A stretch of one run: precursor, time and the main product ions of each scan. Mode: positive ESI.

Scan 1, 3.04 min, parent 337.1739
327.9310;60  315.6562;63  315.1602;83  311.0383;97  307.9047;59  297.8985;100  233.0688;78  193.9466;68  177.1035;66  121.0903;58

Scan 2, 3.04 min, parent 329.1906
329.1906;33  323.1660;34  312.9290;100  299.9047;37  287.9387;55  284.0810;37  274.8935;34  224.9046;48  131.0732;35  89.0639;34

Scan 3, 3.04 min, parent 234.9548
234.9525;100  219.0550;14  216.9395;37  213.9371;14  212.9270;11  209.0703;17  207.0527;26  207.0306;22  198.9282;25  138.9904;13

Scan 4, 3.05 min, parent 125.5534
106.9642;47  106.9413;51  97.0051;86  88.9965;100  88.9626;39

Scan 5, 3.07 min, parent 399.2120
397.4554;38  383.1472;68  371.1352;52  330.4052;46  330.1106;100  315.0942;36  310.9120;42  224.1100;37  146.1029;36  120.0810;35

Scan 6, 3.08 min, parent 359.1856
359.1836;100  351.2032;5  337.1660;5  310.0891;5  251.0847;5  233.0693;7  210.1174;5  196.0870;5  177.1089;5  133.0860;6

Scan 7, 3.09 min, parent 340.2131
311.0876;14  286.0858;13  284.1852;13  283.1771;28  178.1117;23  177.1114;45  133.0867;100  124.0803;14  107.0662;13  89.0623;55

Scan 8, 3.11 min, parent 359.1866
359.1823;100  337.1689;31  272.9295;33  245.1866;35  233.0702;34  227.1754;65  227.1077;31  199.1798;45  188.1037;33  89.0598;33

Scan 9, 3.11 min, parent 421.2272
421.2226;100  411.0286;11  410.6801;10  387.1727;9  386.9331;10  382.8606;11  355.1754;9  211.1010;11  193.0822;14  167.0681;10

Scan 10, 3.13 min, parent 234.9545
234.9525;100  224.0976;11  216.9468;21  211.9581;16  209.0689;12  201.9391;15  198.9279;25  193.9501;13  191.0570;13  164.9230;15

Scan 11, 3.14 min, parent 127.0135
124.0344;22  114.0464;100  107.9717;15  106.9846;7  106.9337;17  105.1240;18  105.0343;3  102.9707;7  99.0063;28  84.9734;17

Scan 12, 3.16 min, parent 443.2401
443.2371;100  441.2383;9  440.7302;16  432.2438;9  421.6736;11  312.1483;8  307.9135;10  245.1816;11  196.0849;9  117.0905;8

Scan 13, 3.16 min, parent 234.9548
234.9537;100  224.9512;12  219.0532;55  207.0529;24  204.0186;12  198.9333;31  191.0587;25  173.0545;19  171.0309;15  115.0051;12

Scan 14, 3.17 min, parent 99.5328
97.0315;100  90.0032;6  88.0265;51  79.0191;60

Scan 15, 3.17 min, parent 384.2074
384.2053;100  382.2130;8  364.9146;9  364.1887;9  342.9048;9  314.8388;10  311.0488;9  282.8848;11  166.0858;10  133.1051;9

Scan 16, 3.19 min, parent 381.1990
355.9008;32  348.2006;37  342.3970;36  289.8513;31  194.1319;34  184.0815;35  181.0517;44  133.0874;89  123.1166;39  89.0585;100

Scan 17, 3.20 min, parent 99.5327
99.5344;100  88.0246;54

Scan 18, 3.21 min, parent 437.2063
414.7058;42  414.1996;100  403.7123;10  403.2101;9  321.1239;6  277.0953;22  251.0815;18  233.0687;26  207.0518;10  189.0430;11

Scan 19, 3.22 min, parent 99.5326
97.0292;100  90.0204;18  88.0237;18  87.0044;15  80.9921;16  79.0205;41

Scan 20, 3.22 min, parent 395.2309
283.2005;23  232.1325;26  188.0983;22  177.1137;39  175.1348;20  166.9881;21  166.0958;25  133.0864;100  91.0693;21  89.0627;43

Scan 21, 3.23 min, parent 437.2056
414.7076;29  414.2007;100  392.1912;23  389.8311;14  361.1647;14  298.8644;15  257.2100;15  251.0751;14  233.0700;22  86.0963;13

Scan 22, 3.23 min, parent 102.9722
102.9704;29  91.0244;14  88.0236;13  84.9613;100

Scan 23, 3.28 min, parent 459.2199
457.3245;14  436.7121;24  436.2110;100  425.7367;11  425.2283;23  414.2003;28  372.8126;11  277.0954;20  251.0863;14  105.0369;12

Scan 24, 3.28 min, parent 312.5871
301.0734;35  295.0493;21  285.0614;11  276.9102;9  249.0451;9  219.0197;9  215.0224;27  201.0067;10  182.0567;17  181.0496;100

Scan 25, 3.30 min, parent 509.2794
507.5227;33  506.7667;65  506.2635;85  498.5081;33  466.7225;32  466.2115;100  461.4298;36  405.4541;31  247.9359;32  181.0508;44

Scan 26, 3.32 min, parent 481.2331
464.8683;19  458.7275;45  458.2271;100  447.2362;20  446.8576;9  314.8547;8  277.0955;27  251.0842;18  233.0708;20  207.0535;27

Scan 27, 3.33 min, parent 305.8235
293.1426;65  284.1397;83  282.9109;81  265.1018;76  251.1107;65  241.0909;76  240.1078;100  225.0976;69  196.0814;67  173.0654;64

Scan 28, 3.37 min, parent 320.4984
300.8932;41  299.9052;38  277.0939;100  272.8844;41  251.0798;70  243.9000;39  233.0697;48  218.0980;85  213.8884;40  207.0540;42

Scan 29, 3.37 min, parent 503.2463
498.0021;20  497.7509;45  497.5002;22  481.2372;21  480.7425;64  480.2375;100  469.2375;20  277.0972;22  251.0804;39  233.0712;24

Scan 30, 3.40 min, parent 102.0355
99.5358;7  84.9624;100

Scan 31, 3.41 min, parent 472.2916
327.1984;12  283.1757;15  243.1526;15  239.1447;15  221.1390;22  177.1111;43  155.1010;15  133.0862;100  90.0640;10  89.0612;63

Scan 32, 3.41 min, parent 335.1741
335.1723;72  333.0638;100  315.1579;6  277.1034;8  262.1231;7  251.0807;8  233.0699;11  218.0984;7  207.0509;6  189.0426;6

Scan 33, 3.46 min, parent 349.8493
349.8472;100  337.1687;17  277.0910;16  233.8793;14  189.0405;15  177.1124;14  146.0944;15  133.0853;43  90.0671;23  89.0614;27

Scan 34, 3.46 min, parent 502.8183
425.9655;17  330.3710;13  327.1996;16  283.1793;17  233.0691;20  221.1383;37  188.1016;40  177.1134;54  133.0865;100  89.0598;65

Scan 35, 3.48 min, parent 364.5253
277.0963;46  262.1284;33  251.0822;43  240.1107;57  233.0713;100  218.0981;39  207.0514;33  196.0860;61  189.0432;43  188.1022;31

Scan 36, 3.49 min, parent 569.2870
547.2850;17  546.7806;63  546.2791;100  538.2985;10  535.2869;24  524.2684;9  321.1239;8  277.0976;21  251.0777;12  233.0726;15

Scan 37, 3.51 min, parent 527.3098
527.3036;24  525.3132;25  524.8366;14  524.3149;99  473.1631;12  458.4148;14  349.1726;12  177.1188;40  133.0881;100  89.0593;49

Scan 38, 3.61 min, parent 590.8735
448.7809;20  265.1636;31  254.1406;30  232.1492;21  221.1391;35  177.1124;59  144.0768;20  133.0860;100  102.0695;33  89.0622;84

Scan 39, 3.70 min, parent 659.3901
659.3992;9  657.3973;53  656.3881;100  655.3856;12  529.3215;8  221.1391;8  187.1107;10  177.1094;31  175.0965;8  133.0879;38

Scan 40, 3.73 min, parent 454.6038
283.1745;30  221.1380;26  199.1230;16  188.0979;14  177.1124;85  146.0962;20  144.0829;12  133.0887;100  131.0686;12  89.0600;42

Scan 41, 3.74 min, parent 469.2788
283.1715;17  221.1391;21  199.1241;18  188.1050;21  178.1159;17  177.1130;87  168.1056;14  155.1013;16  133.0874;100  89.0602;70

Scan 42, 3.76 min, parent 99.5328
97.0285;52  88.1246;4  88.0673;4  88.0243;45  79.0187;100

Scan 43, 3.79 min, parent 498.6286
496.9301;11  496.6021;10  283.1737;16  221.1396;28  188.1032;10  177.1126;61  155.1003;9  133.0862;100  102.0695;9  89.0604;53

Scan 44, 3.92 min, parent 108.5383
100.0308;41  97.0284;4  96.0089;30  93.9365;14  88.0236;100

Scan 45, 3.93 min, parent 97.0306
78.9973;100

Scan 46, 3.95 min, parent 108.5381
108.5347;31  100.0345;68  99.5299;54  98.5169;20  97.5150;100  90.9466;31  90.5233;27  89.9625;22  89.5112;22  81.5231;44

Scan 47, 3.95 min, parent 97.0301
78.9952;100

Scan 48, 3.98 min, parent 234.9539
234.9527;100  217.0781;24  216.9461;29  209.9489;26  209.0665;31  208.0573;21  198.9309;29  179.0620;21  138.9917;24  137.0133;23

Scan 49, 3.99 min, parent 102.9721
102.9711;64  97.0273;27  85.9623;22  84.9782;15  84.9598;100

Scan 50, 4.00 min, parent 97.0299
97.0295;97  78.9957;100

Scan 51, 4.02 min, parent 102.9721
102.9708;16  97.0256;19  88.0240;47  84.9611;100  79.0205;14

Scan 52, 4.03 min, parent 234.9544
234.9578;100  223.9556;32  219.0486;22  211.9120;21  208.9316;16  207.0566;21  198.9414;22  187.1511;27  176.1468;25  173.0462;24

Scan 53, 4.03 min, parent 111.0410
97.0272;64  88.0248;100  87.0037;11

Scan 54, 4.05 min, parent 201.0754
201.0746;100  191.9474;3  182.9826;10  176.9819;15  175.0709;7  158.9677;3  156.9742;2  155.0651;7  147.9254;9

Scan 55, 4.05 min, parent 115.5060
99.0082;100  98.9540;64  88.9871;100

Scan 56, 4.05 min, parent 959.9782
959.9766;100  944.7936;14  743.6689;12  577.6768;21  394.0368;20  347.1364;13  340.1402;17  285.0452;12  182.0842;14  153.0521;12

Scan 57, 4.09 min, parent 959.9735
959.9730;100  956.3792;26  949.8962;36  938.9191;27  924.6477;29  443.2777;34  357.9130;27  303.1142;23  279.0824;32  191.0719;25

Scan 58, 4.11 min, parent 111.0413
99.0146;57  97.0291;100  92.9862;21  88.0212;45  87.0030;34

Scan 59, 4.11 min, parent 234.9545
234.9524;100  230.9275;16  216.9433;17  208.0588;6  207.0575;19  198.9290;28  187.0242;8  151.0260;13  131.0041;9  111.0794;10

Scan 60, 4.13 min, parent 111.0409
109.0416;28  100.0377;25  99.0135;23  97.0313;60  91.0284;27  90.0234;22  88.0244;100  88.0035;21  87.0070;15  79.0315;27

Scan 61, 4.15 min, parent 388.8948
388.8893;100  387.2106;87  387.0046;29  370.8710;53  369.2003;39  368.8902;58  354.8817;29  333.1873;30  332.8737;33  248.8690;55

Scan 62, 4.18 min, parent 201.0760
201.0726;100  194.9903;5  193.0362;6  182.9790;6  173.9260;8  169.0879;9

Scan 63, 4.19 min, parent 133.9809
133.9779;100  124.9757;31

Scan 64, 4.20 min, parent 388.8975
388.8930;100  386.8844;27  370.9043;30  370.8766;75  369.3973;32  368.9027;32  354.8863;25  352.8682;28  329.8891;43  262.9108;25

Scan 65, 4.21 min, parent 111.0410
100.0339;62  92.9912;45  88.0241;100  84.9618;49

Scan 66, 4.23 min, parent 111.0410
100.0319;12  99.0153;14  97.0296;48  90.0199;9  89.0269;6  88.0245;100  79.0191;37  74.9742;11

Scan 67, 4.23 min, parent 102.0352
100.0321;17  97.0279;61  88.0252;100  85.0814;3  84.9649;59  79.0195;19

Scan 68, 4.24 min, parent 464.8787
464.8782;44  463.2698;100  449.2310;22  446.8573;47  430.8560;15  428.8524;30  392.8264;27  374.8116;16  368.8864;15  131.0766;18

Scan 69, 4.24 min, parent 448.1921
448.1933;100  417.3469;29  397.3603;33  384.8604;26  369.3855;28  352.8170;31  335.1855;27  293.2410;32  262.9158;27  204.9960;25

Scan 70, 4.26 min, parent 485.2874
485.2850;100  482.7764;19  464.8684;15  446.8611;28  428.8459;14  321.8567;11  283.8948;16  133.0871;19  117.1089;11  103.0785;18

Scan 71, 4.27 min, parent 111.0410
109.0383;13  100.0327;16  99.0075;10  97.0294;100  96.0105;17  92.9850;14  90.0165;13  88.0245;71  87.0050;11  79.0194;40

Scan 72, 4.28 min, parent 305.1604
305.1578;100  303.1777;8  303.1477;9  297.1085;8  285.3231;7  253.9572;7  249.0830;7  191.1385;9  175.0721;8  122.0349;7

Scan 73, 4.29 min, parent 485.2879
482.8963;71  482.7676;63  465.8818;80  446.8645;96  428.8554;64  308.9102;63  262.9179;72  253.1582;65  133.0887;100  120.0796;63

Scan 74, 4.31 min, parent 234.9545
234.9544;100  225.0585;13  219.0526;15  216.9406;17  209.0685;16  207.0524;8  176.9169;14  111.0561;10  98.9868;13

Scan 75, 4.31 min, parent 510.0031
508.2890;31  507.7986;42  507.4952;88  507.2915;100  498.9995;34  498.4962;42  233.0710;29  181.0482;30  177.1126;25  133.0853;52

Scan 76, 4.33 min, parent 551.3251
551.3214;100  549.3123;5  548.8196;26  510.3504;5  481.2398;5  454.4565;5  379.8981;5  335.1087;5  133.0872;12  117.0916;7

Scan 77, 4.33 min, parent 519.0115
517.3144;26  517.2528;28  516.5135;23  507.5016;73  498.4948;100  468.1085;24  275.1695;24  232.9372;26  155.0983;22  113.0626;25

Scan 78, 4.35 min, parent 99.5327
97.0292;76  97.0060;18  91.0269;21  88.1124;12  88.0259;100  80.9903;19  79.0190;65

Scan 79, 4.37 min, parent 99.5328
97.0295;100  96.0104;18  88.0238;83  79.0199;41

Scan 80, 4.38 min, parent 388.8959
371.4485;40  370.8776;100  354.8836;27  351.8674;23  333.0644;26  316.8456;37  310.9174;32  304.9762;29  296.8574;27  254.8155;32

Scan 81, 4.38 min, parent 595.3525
595.3454;100  593.8329;8  593.3479;7  572.1478;9  558.4827;10  522.8038;7  466.8567;9  426.0988;8  349.2604;7  147.1020;7

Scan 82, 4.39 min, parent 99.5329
97.0301;58  88.0229;94  82.0537;9  79.0202;100

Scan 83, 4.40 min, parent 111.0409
99.8678;17  99.0158;56  92.9529;38  88.0216;100

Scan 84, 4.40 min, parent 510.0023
508.1313;15  507.4938;100  498.4987;20  454.3445;16  441.4931;15  388.9597;14  359.7917;17  339.1306;23  207.1371;16  95.0118;18

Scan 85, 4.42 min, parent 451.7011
441.1850;14  440.6896;48  440.1891;100  431.6782;12  431.1871;15  427.0415;9  369.2390;7  367.0204;7  349.0130;8  311.0311;8

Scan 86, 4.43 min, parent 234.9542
234.9525;100  233.0740;9  225.1043;14  216.9408;23  211.9946;8  211.9507;5  211.8879;2  198.9323;27  198.2075;7  154.8238;2

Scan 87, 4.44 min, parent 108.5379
101.1236;30  100.0356;100  97.0303;80  82.0234;59

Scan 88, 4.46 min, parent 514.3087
514.3057;100  512.8026;5  511.8369;8  511.8047;8  511.3032;8  479.8164;5  378.3754;5  189.1051;5  117.0916;10  103.0766;11

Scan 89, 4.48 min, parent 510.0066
508.0021;33  507.9606;22  507.4985;100  498.4960;56  348.9903;21  177.1084;24  161.1179;25  133.0868;26  117.0896;32  103.0775;27

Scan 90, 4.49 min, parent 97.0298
88.0247;27  78.9968;100

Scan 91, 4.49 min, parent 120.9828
120.9805;27  102.9731;58  88.0213;9  84.9607;100  84.9405;5

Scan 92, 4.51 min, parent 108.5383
100.0320;100  97.9889;61  97.0279;80  89.9602;30  79.0174;73

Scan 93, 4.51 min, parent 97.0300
87.0056;81  78.9968;100

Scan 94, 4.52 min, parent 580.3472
580.3403;100  578.3539;5  577.8651;8  577.8298;6  577.3282;8  224.1397;4  173.1015;6  147.1036;7  133.0846;6  103.0783;13

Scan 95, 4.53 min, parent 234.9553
234.9523;100  216.9497;15  214.9491;19  213.0000;15  210.9517;20  198.9296;26  184.9418;16  181.0522;16  175.9287;20  143.0517;21

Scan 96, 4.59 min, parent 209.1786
194.9057;64  191.9423;63  189.0867;74  186.9754;54  185.9646;100  171.0476;79  165.9356;54  145.0142;56  137.0949;71  114.1025;63

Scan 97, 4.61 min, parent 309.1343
309.1310;100  307.1815;6  290.8929;6  274.9995;6  273.1182;7  263.8749;7  252.9229;6  243.8602;9  224.8891;16  212.2091;6

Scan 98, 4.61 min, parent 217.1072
217.1062;100  207.1383;5  206.0665;4  200.1270;4  191.1263;13  161.9905;5  157.0859;5  138.9320;6  105.0345;5  99.1004;4

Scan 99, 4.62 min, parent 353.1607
353.1597;100  345.0712;16  304.8920;21  302.0950;16  297.0739;26  296.1902;17  243.9505;16  237.1115;16  157.0820;18  103.0797;27

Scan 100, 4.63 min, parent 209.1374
209.1358;100  202.1222;9  200.1300;83  200.0917;5  196.0543;5  194.1797;8  191.1240;40  178.1220;11  178.0527;7  124.1192;8

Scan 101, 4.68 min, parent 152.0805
147.0181;34  141.0737;100  136.9964;39  132.0654;47  131.0590;36  129.0612;34  115.9981;23

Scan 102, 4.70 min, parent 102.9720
102.9719;22  91.0272;21  88.0236;47  84.9606;100

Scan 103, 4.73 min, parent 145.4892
143.9851;21  134.9748;40  133.9809;100  125.0271;35  124.9740;26  115.9693;8  101.0597;35  92.9484;21  86.9545;5

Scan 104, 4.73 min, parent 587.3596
585.3619;100  584.8543;82  531.7707;65  521.3114;55  371.8337;62  359.1698;54  205.9245;60  157.0150;57  117.0914;74  103.0779;61

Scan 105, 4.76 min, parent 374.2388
374.2345;100  353.1617;10  347.3176;10  336.8894;13  323.8528;12  318.9166;10  280.1744;12  264.8381;10  212.9204;12  160.9866;11

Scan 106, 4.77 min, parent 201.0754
201.0730;100  195.9228;9  193.9440;9  184.9691;4  183.0957;12  182.9818;9  177.1167;8  174.9847;11  173.9232;5  143.9320;17

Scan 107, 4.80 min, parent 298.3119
298.3112;100  286.1530;5  283.1686;6  281.2674;7  280.9420;5  280.2666;51  262.2519;5  250.2523;8  248.1194;5  99.0516;5

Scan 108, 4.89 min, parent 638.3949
636.3997;100  635.9055;65  635.3903;31  322.8651;34  271.1708;51  177.1111;34  161.1189;67  158.0885;32  117.0907;67  103.0750;38

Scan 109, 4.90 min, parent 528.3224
528.3163;100  525.2977;8  507.4955;7  417.2394;7  191.1306;12  177.1127;10  147.0998;15  133.0843;20  117.0923;19  103.0785;13

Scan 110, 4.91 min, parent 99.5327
97.0310;96  88.0234;100  80.9941;25  79.0174;66

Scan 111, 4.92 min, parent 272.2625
272.2631;25  255.2569;29  254.2504;100  252.9625;66  252.9229;21  235.9050;24  234.9527;24  194.9181;23  169.8881;25  134.0204;23

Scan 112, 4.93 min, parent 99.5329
97.0281;71  97.0073;9  88.1110;6  88.0242;100  81.0144;19  79.0197;47  74.9768;12

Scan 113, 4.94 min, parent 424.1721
424.1686;100  406.1557;20  362.2219;28  344.2120;53  318.1973;26  300.1846;37  288.1842;24  282.1746;20  270.1744;23  252.1661;13

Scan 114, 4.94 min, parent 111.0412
101.0109;13  100.0316;55  88.0220;100  82.0714;8  79.0163;42  74.9781;43

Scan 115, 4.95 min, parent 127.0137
99.0062;100

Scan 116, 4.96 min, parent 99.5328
97.0297;100  96.9969;13  88.9009;4  88.0236;97  87.0042;22  82.0179;20  79.0186;31  78.8933;12

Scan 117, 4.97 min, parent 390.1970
371.9016;6  370.8835;6  353.2692;5  352.8812;6  334.8578;12  314.8530;8  311.2416;22  310.2350;100  308.9156;9  237.0490;6

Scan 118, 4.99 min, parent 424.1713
424.1691;100  365.8637;21  344.2081;29  318.2018;29  300.1866;31  288.1885;26  282.1795;41  254.8791;21  252.1663;41  251.9127;24

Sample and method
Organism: Homo sapiens
Mass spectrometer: maXis
Extract: ethanol-water 1:1
Clinical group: healthy
Material: facial skin swab
Method: C18 reverse phase, ESI positive, maXis
Project: Shiseido skin samples
